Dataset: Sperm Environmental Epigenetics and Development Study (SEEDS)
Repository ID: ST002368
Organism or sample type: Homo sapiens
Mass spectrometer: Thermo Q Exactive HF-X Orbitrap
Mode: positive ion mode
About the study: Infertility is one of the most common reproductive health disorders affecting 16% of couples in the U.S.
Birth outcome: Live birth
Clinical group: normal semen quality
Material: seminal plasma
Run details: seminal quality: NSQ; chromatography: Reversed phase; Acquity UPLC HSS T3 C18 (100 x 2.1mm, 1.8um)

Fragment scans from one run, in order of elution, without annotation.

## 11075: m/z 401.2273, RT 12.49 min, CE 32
- +++ [over 25%]: 401.227
- + [up to 5%]: 339.191, 383.216, 357.203, 365.208

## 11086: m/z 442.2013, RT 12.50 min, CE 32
- +++ [over 25%]: 320.143, 348.148, 334.177, 414.223, 396.213
- ++ [5 to 25%]: 366.157, 392.169, 349.149, 374.163, 352.187, 410.185, 263.073, 330.138, 356.152, 55.935, 333.172, 378.205
- + [up to 5%]: 360.193

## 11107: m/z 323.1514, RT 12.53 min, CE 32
- +++ [over 25%]: 208.884, 308.934, 218.867, 190.872, 189.005, 220.883, 206.868
- ++ [5 to 25%]: 72.937, 84.937, 276.872, 290.920, 224.878, 202.872, 248.878, 170.993, 174.990, 185.011, 144.994, 236.880, 102.948, 222.903, 239.057, 252.873, 305.170, 203.017, 229.034, 276.941, 240.223, 92.020

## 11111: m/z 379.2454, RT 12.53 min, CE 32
- +++ [over 25%]: 379.247
- ++ [5 to 25%]: 361.232
- + [up to 5%]: 75.093, 109.069

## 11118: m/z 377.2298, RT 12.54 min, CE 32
- +++ [over 25%]: 377.233
- + [up to 5%]: 359.222, 349.407, 235.061, 341.209, 81.069, 78.096

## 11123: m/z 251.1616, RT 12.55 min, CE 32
- +++ [over 25%]: 98.984
- ++ [5 to 25%]: 173.012, 206.979, 174.994, 161.011, 236.994, 188.971
- + [up to 5%]: 218.978, 219.018, 84.960

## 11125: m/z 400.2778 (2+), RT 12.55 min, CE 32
- +++ [over 25%]: 84.081, 465.334, 299.202, 373.261, 463.317, 350.258, 447.326, 364.259
- ++ [5 to 25%]: 301.217, 350.759, 382.277, 391.262, 300.206, 109.102, 215.144, 86.096, 359.263, 381.761, 281.189, 69.070, 464.321, 341.254, 390.776, 143.082, 382.764, 445.306, 373.758, 466.333, 336.248, 95.085, 363.748, 173.100, 129.070, 91.055, 234.144, 368.270

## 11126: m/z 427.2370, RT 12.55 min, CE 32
- +++ [over 25%]: 333.173, 395.214, 413.222, 300.132, 351.188
- ++ [5 to 25%]: 377.200, 391.143, 409.186, 383.209, 81.070, 216.977, 417.781, 359.183, 51.989

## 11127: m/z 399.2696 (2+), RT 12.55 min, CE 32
- +++ [over 25%]: 84.081, 381.177, 463.325, 363.247, 349.253, 372.258, 397.199, 299.203, 358.255, 381.766, 81.070
- ++ [5 to 25%]: 86.096, 372.754, 69.070, 363.755, 350.258, 353.174, 340.250, 354.248, 349.756, 380.748, 57.731, 59.144, 300.137, 197.790

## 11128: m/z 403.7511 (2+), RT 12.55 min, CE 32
- +++ [over 25%]: 389.158, 371.139, 385.742, 394.744, 390.162, 376.733, 395.251, 386.244, 372.153
- ++ [5 to 25%]: 403.754, 392.275, 56.965, 385.216, 377.232, 289.076, 84.080, 325.224, 327.162, 114.102, 100.943, 343.699, 124.240, 69.046, 79.220, 90.938, 90.443

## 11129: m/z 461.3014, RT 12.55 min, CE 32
- +++ [over 25%]: 461.306, 373.149, 391.158
- ++ [5 to 25%]: 359.204, 417.184, 377.223, 345.214, 375.183, 443.277, 403.232, 363.225, 447.230, 342.850, 55.019, 112.897

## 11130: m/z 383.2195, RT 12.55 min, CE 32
- +++ [over 25%]: 383.220
- ++ [5 to 25%]: 244.108
- + [up to 5%]: 157.062, 271.131, 84.081, 96.114, 88.895
